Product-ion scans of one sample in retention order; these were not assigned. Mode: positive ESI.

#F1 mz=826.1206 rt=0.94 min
(188.0711,35%)
(189.0743,4%)
(203.0514,12%)
(205.0959,14%)
(206.1014,3%)
(540.0065,2%)
(622.0287,100%)
(623.0301,19%)
(624.0324,2%)
(644.0099,7%)

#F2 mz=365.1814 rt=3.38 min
(112.0856,10%)
(129.1141,23%)
(145.0279,39%)
(149.0577,5%)
(177.0549,100%)
(178.0545,5%)
(287.1470,3%)
(305.1622,25%)
(306.1440,3%)
(365.1801,5%)

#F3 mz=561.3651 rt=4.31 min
(208.1310,5%)
(236.1303,5%)
(248.1275,10%)
(358.2133,7%)
(361.2166,3%)
(404.2197,3%)
(502.2935,11%)
(533.3708,26%)
(534.3715,11%)
(561.3649,100%)

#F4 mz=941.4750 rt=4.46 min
(254.1989,5%)
(941.4728,100%)

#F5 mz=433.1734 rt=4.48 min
(165.0922,17%)
(433.1739,100%)

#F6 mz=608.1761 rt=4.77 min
(146.0602,100%)
(147.0637,9%)
(153.0187,30%)
(171.0284,8%)
(174.0537,43%)
(175.0591,8%)
(192.0647,24%)
(195.0302,8%)
(273.0760,61%)
(274.0776,14%)

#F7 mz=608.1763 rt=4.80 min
(146.0596,100%)
(147.0635,13%)
(153.0184,29%)
(171.0280,7%)
(174.0558,42%)
(175.0607,6%)
(192.0638,22%)
(273.0742,55%)
(274.0789,12%)
(336.1052,7%)

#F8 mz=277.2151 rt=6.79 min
(104.1079,39%)
(112.9890,24%)
(136.9307,21%)
(149.0105,27%)
(154.9406,28%)
(172.9504,22%)
(180.9581,25%)
(184.0724,100%)
(198.9674,36%)
(216.9765,32%)

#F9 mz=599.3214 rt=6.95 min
(97.0996,5%)
(135.1177,5%)
(155.0107,17%)
(175.1414,5%)
(247.2442,4%)
(265.2497,6%)
(335.0804,7%)
(339.2906,100%)
(340.2928,25%)

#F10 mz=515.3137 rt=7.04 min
(104.1070,32%)
(146.9811,17%)
(184.0712,12%)
(313.2700,15%)
(335.1862,4%)
(415.2234,5%)
(459.2478,100%)
(460.2509,20%)
(478.3281,4%)
(513.3048,6%)

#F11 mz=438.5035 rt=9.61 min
(436.3175,5%)
(438.5046,100%)

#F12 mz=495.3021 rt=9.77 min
(184.0713,3%)
(187.0315,2%)
(495.2992,100%)

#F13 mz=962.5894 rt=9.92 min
(307.2666,3%)
(335.2578,2%)
(336.2626,1%)
(338.2741,2%)
(681.3459,8%)
(682.3474,2%)
(683.3638,5%)
(684.3614,2%)
(799.5357,2%)
(962.5902,100%)

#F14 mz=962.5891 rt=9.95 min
(245.2296,5%)
(261.2211,8%)
(263.2381,8%)
(307.2615,9%)
(335.2563,4%)
(353.2690,7%)
(407.2742,4%)
(681.3409,6%)
(683.3680,7%)
(962.5907,100%)

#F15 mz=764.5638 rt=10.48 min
(184.0753,3%)
(761.5480,2%)
(764.5616,100%)

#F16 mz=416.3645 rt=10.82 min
(122.0733,4%)
(150.0676,34%)
(151.0748,100%)
(152.0804,16%)
(163.0738,4%)
(164.0804,3%)
(177.0896,4%)
(191.1064,24%)
(205.1214,2%)
(416.3669,32%)

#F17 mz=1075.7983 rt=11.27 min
(133.0878,6%)
(195.1240,8%)
(245.2296,10%)
(263.2365,14%)
(307.2637,100%)
(308.2668,20%)
(309.2749,8%)
(963.6173,6%)
(1073.4027,6%)
(1075.7969,42%)

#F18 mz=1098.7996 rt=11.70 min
(95.0868,6%)
(133.0856,6%)
(245.2260,12%)
(263.2350,13%)
(307.2628,100%)
(308.2674,24%)
(309.2773,10%)
(831.5378,4%)
(1096.7531,4%)
(1098.8037,36%)

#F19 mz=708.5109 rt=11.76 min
(495.2669,65%)
(496.2714,21%)
(551.3286,83%)
(552.3301,35%)
(607.3914,100%)
(608.3955,42%)
(609.3980,8%)
(663.4555,90%)
(664.4596,50%)
(665.4572,13%)

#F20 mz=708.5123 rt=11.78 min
(495.2665,63%)
(496.2689,20%)
(551.3302,89%)
(552.3309,36%)
(607.3918,100%)
(608.3948,44%)
(609.3961,9%)
(663.4533,83%)
(664.4561,44%)
(665.4616,9%)

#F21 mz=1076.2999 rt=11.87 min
(245.2282,7%)
(263.2357,15%)
(307.2643,100%)
(308.2679,21%)
(309.2735,7%)
(1073.0668,8%)
(1073.4124,11%)
(1074.0609,9%)
(1074.7394,13%)
(1076.3033,67%)

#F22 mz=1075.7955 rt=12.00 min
(245.2263,16%)
(263.2359,20%)
(307.2638,100%)
(308.2684,19%)
(309.2748,12%)
(963.6413,8%)
(1073.4067,9%)
(1073.7373,9%)
(1074.0747,14%)
(1075.8013,51%)

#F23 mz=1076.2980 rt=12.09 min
(133.0873,14%)
(195.1262,8%)
(245.2235,12%)
(263.2354,14%)
(307.2629,100%)
(308.2660,20%)
(1073.4028,8%)
(1073.7446,11%)
(1074.0840,17%)
(1076.2959,71%)

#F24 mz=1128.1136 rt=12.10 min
(133.0855,11%)
(177.1125,4%)
(195.1223,6%)
(239.1532,7%)
(245.2272,9%)
(263.2373,12%)
(307.2633,100%)
(308.2664,20%)
(309.2760,4%)
(1128.1165,27%)

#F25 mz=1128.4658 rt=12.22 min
(133.0838,6%)
(177.1141,7%)
(239.1510,5%)
(245.2276,9%)
(263.2387,14%)
(283.1783,6%)
(307.2641,100%)
(308.2636,13%)
(309.2712,6%)
(1128.4597,53%)

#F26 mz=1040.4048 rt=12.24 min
(89.0603,9%)
(239.1502,10%)
(245.2256,13%)
(263.2388,15%)
(307.2628,100%)
(308.2677,22%)
(309.2816,11%)
(1038.3890,10%)
(1038.7344,14%)
(1040.4092,54%)

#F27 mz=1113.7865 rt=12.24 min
(133.0877,10%)
(177.1123,4%)
(245.2254,10%)
(263.2360,16%)
(283.1762,4%)
(307.2639,100%)
(308.2661,22%)
(309.2749,7%)
(1111.7809,4%)
(1113.7914,44%)

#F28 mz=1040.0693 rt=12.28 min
(133.0846,8%)
(177.1116,8%)
(195.1243,8%)
(239.1500,10%)
(245.2234,9%)
(263.2370,13%)
(307.2636,100%)
(308.2652,13%)
(1038.3823,8%)
(1040.0682,53%)

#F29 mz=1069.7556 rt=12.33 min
(137.1341,5%)
(245.2240,10%)
(263.2370,15%)
(307.2631,100%)
(308.2667,24%)
(309.2776,10%)
(1007.6547,6%)
(1067.7273,6%)
(1068.0658,5%)
(1069.7607,43%)

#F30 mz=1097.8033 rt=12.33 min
(89.0614,6%)
(123.1173,6%)
(245.2251,9%)
(263.2379,15%)
(264.2349,9%)
(307.2635,100%)
(308.2643,27%)
(309.2789,11%)
(1094.4152,7%)
(1097.8093,35%)

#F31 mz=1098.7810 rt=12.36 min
(133.0861,4%)
(239.1521,7%)
(245.2255,8%)
(263.2361,16%)
(307.2621,100%)
(308.2675,14%)
(309.2824,5%)
(963.6351,5%)
(1096.7515,5%)
(1098.7869,46%)

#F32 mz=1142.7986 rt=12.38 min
(133.0847,6%)
(177.1082,5%)
(239.1540,4%)
(245.2245,7%)
(263.2376,11%)
(281.2469,5%)
(307.2628,100%)
(308.2682,18%)
(309.2675,4%)
(1140.8470,5%)

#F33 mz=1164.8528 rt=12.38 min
(133.0864,8%)
(245.2264,10%)
(263.2367,18%)
(307.2640,100%)
(308.2654,20%)
(309.2756,10%)
(311.2952,6%)
(1139.7311,8%)
(1162.8062,6%)
(1164.8544,54%)

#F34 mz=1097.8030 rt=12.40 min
(133.0875,6%)
(239.1516,5%)
(245.2234,9%)
(263.2364,20%)
(307.2632,100%)
(308.2614,25%)
(309.2741,12%)
(351.2803,4%)
(1094.1064,5%)
(1097.8088,28%)

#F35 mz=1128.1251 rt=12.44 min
(97.1000,5%)
(133.0842,12%)
(239.1457,4%)
(245.2248,6%)
(263.2375,17%)
(264.2394,5%)
(307.2633,100%)
(308.2658,27%)
(309.2740,8%)
(1128.1230,48%)

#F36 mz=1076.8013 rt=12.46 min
(133.0854,10%)
(263.2388,19%)
(307.2628,100%)
(308.2702,21%)
(1073.7362,14%)
(1074.0851,13%)
(1074.4193,10%)
(1074.7614,13%)
(1075.0692,11%)
(1076.8035,65%)

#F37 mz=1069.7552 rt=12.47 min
(133.0851,6%)
(177.1126,6%)
(239.1490,5%)
(245.2274,7%)
(263.2383,12%)
(307.2624,100%)
(308.2647,22%)
(309.2744,7%)
(1067.0808,9%)
(1069.7590,31%)

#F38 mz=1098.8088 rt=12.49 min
(133.0855,6%)
(239.1498,4%)
(245.2242,9%)
(263.2356,16%)
(307.2643,100%)
(308.2663,17%)
(309.2768,6%)
(1096.7717,4%)
(1097.2935,4%)
(1098.7954,49%)

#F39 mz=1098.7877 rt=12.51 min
(123.1136,6%)
(177.1113,7%)
(245.2251,8%)
(263.2381,24%)
(307.2640,100%)
(308.2684,28%)
(309.2748,13%)
(325.2665,5%)
(1096.7990,6%)
(1098.7863,53%)

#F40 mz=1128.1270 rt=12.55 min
(89.0607,7%)
(133.0849,14%)
(137.1300,6%)
(239.1433,6%)
(245.2269,12%)
(263.2353,21%)
(281.2467,6%)
(307.2620,100%)
(308.2676,29%)
(1128.1283,68%)

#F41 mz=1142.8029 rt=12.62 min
(133.0851,7%)
(177.1127,8%)
(245.2256,9%)
(263.2357,28%)
(307.2627,100%)
(308.2652,24%)
(309.2775,14%)
(457.3515,7%)
(1140.8063,6%)
(1142.8044,76%)

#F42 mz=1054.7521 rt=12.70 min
(133.0865,19%)
(239.1496,8%)
(245.2271,6%)
(263.2370,16%)
(264.2402,6%)
(307.2632,100%)
(308.2650,23%)
(919.6000,7%)
(1052.3888,8%)
(1053.0583,8%)

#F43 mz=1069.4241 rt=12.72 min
(133.0863,8%)
(195.1222,5%)
(245.2253,8%)
(263.2391,23%)
(264.2380,4%)
(307.2632,100%)
(308.2684,29%)
(309.2728,5%)
(1045.4019,4%)
(1069.4257,52%)

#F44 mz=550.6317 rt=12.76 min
(550.6281,100%)

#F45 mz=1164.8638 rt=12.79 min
(133.0866,6%)
(245.2253,11%)
(263.2356,24%)
(307.2632,100%)
(308.2670,22%)
(309.2720,8%)
(1139.7478,10%)
(1162.7780,7%)
(1163.3417,7%)
(1164.8533,84%)

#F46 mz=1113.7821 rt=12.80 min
(133.0857,10%)
(239.1506,6%)
(245.2279,12%)
(263.2360,11%)
(281.2481,6%)
(283.1769,7%)
(307.2621,100%)
(308.2690,32%)
(309.2725,9%)
(1113.7823,66%)

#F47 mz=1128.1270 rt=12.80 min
(133.0857,15%)
(195.1230,5%)
(245.2243,12%)
(263.2342,13%)
(264.2361,6%)
(307.2617,100%)
(308.2675,22%)
(309.2824,6%)
(350.2410,5%)
(1128.1260,44%)

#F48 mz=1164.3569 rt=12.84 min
(151.1451,6%)
(245.2266,18%)
(263.2363,24%)
(307.2625,100%)
(308.2690,22%)
(309.2781,8%)
(1139.7146,10%)
(1143.1451,5%)
(1161.8242,5%)
(1164.3567,77%)

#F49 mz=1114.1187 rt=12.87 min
(133.0858,8%)
(149.1334,5%)
(245.2278,10%)
(263.2352,21%)
(283.1741,5%)
(307.2634,100%)
(308.2684,25%)
(309.2741,6%)
(1112.4459,8%)
(1114.1171,48%)

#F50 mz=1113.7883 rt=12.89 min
(109.1021,4%)
(133.0867,7%)
(239.1511,6%)
(245.2232,9%)
(263.2377,19%)
(283.1726,6%)
(307.2636,100%)
(308.2649,25%)
(309.2754,6%)
(1113.7882,64%)

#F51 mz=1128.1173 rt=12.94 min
(133.0823,7%)
(195.1217,8%)
(239.1482,6%)
(245.2259,13%)
(263.2385,17%)
(307.2637,100%)
(308.2662,26%)
(309.2751,5%)
(327.2061,5%)
(1128.1265,58%)

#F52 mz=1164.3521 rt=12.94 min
(133.0857,10%)
(245.2242,7%)
(263.2365,18%)
(307.2635,100%)
(308.2672,23%)
(309.2795,12%)
(1140.7277,9%)
(1162.7858,7%)
(1162.8334,8%)
(1164.3551,83%)

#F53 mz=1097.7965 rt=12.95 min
(133.0852,11%)
(245.2235,9%)
(263.2350,17%)
(264.2444,6%)
(307.2626,100%)
(308.2665,17%)
(309.2794,11%)
(310.2852,5%)
(1093.7550,6%)
(1094.0907,9%)

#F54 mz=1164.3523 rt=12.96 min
(133.0829,7%)
(245.2272,7%)
(263.2369,11%)
(307.2624,100%)
(308.2678,23%)
(309.2766,6%)
(963.6138,4%)
(1139.7275,6%)
(1161.8801,5%)
(1164.3513,69%)

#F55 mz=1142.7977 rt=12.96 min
(133.0836,7%)
(177.1135,5%)
(195.1206,4%)
(245.2251,15%)
(263.2361,22%)
(264.2394,5%)
(281.2474,5%)
(307.2619,100%)
(308.2654,15%)
(309.2720,6%)

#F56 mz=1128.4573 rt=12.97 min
(111.1157,6%)
(133.0881,9%)
(245.2278,9%)
(263.2370,16%)
(306.2078,7%)
(307.2110,6%)
(307.2619,100%)
(308.2648,32%)
(1126.7675,6%)
(1128.4557,65%)

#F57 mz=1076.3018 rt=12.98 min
(263.2353,20%)
(307.2628,100%)
(308.2695,16%)
(1072.7313,12%)
(1073.0674,13%)
(1073.7500,14%)
(1074.0836,14%)
(1074.4115,12%)
(1074.7701,11%)
(1076.3019,79%)

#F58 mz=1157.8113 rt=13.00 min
(133.0852,6%)
(177.1103,5%)
(245.2250,7%)
(263.2357,18%)
(307.2623,100%)
(308.2666,30%)
(309.2682,5%)
(439.3508,5%)
(1139.7289,4%)
(1157.8160,36%)

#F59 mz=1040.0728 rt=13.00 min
(133.0878,8%)
(263.2365,15%)
(307.2628,100%)
(308.2672,27%)
(309.2785,5%)
(541.3705,9%)
(957.1202,5%)
(1038.0446,7%)
(1038.3833,11%)
(1040.0714,43%)

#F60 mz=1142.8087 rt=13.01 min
(109.1022,4%)
(195.1239,4%)
(239.1450,5%)
(245.2255,6%)
(263.2404,4%)
(283.1720,4%)
(307.2622,100%)
(308.2669,21%)
(309.2740,8%)
(1142.7983,51%)

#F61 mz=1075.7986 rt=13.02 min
(133.0856,15%)
(245.2263,14%)
(263.2346,19%)
(307.2633,100%)
(308.2668,20%)
(963.6251,12%)
(1072.7427,12%)
(1073.0774,13%)
(1074.0814,16%)
(1075.7963,46%)

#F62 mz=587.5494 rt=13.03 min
(587.4365,2%)
(587.5498,100%)

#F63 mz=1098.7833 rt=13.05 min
(133.0867,5%)
(135.1159,4%)
(179.1471,5%)
(239.1487,4%)
(245.2260,9%)
(263.2375,16%)
(307.2645,100%)
(308.2669,21%)
(309.2712,6%)
(1098.7877,49%)

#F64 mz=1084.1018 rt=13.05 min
(133.0861,8%)
(163.1494,4%)
(177.1080,9%)
(195.1239,7%)
(245.2262,9%)
(263.2355,14%)
(307.2621,100%)
(308.2647,15%)
(309.2737,6%)
(1084.0990,31%)

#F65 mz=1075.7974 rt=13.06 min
(245.2265,9%)
(263.2379,19%)
(307.2629,100%)
(308.2662,16%)
(309.2743,8%)
(1073.0701,15%)
(1073.4030,12%)
(1073.7377,18%)
(1074.0907,19%)
(1075.7982,46%)

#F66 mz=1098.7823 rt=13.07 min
(133.0867,8%)
(177.1111,6%)
(195.1189,6%)
(245.2243,14%)
(263.2370,21%)
(264.2376,4%)
(307.2634,100%)
(308.2656,21%)
(309.2766,6%)
(1097.0920,5%)

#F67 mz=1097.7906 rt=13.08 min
(133.0860,10%)
(195.1225,4%)
(245.2262,9%)
(263.2382,17%)
(307.2633,100%)
(308.2677,28%)
(309.2774,8%)
(1093.7507,5%)
(1094.0808,10%)
(1094.4176,4%)

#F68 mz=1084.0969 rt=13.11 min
(133.0848,14%)
(177.1112,8%)
(195.1220,9%)
(245.2238,13%)
(263.2348,19%)
(307.2639,100%)
(308.2671,21%)
(351.2833,6%)
(1025.3920,6%)
(1084.0968,43%)

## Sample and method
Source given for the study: food metagenome
Acquired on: maXis
Sample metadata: food category: food_source_plant; extract: ethanol-water (19:1); method: C18 reverse phase UHPLC, ESI positive, Bruker maXis impact HD; material: Mixed_seeds; setting: solid material, frozen
Title: GFOP - Food - Beverage - Data set 1
MassIVE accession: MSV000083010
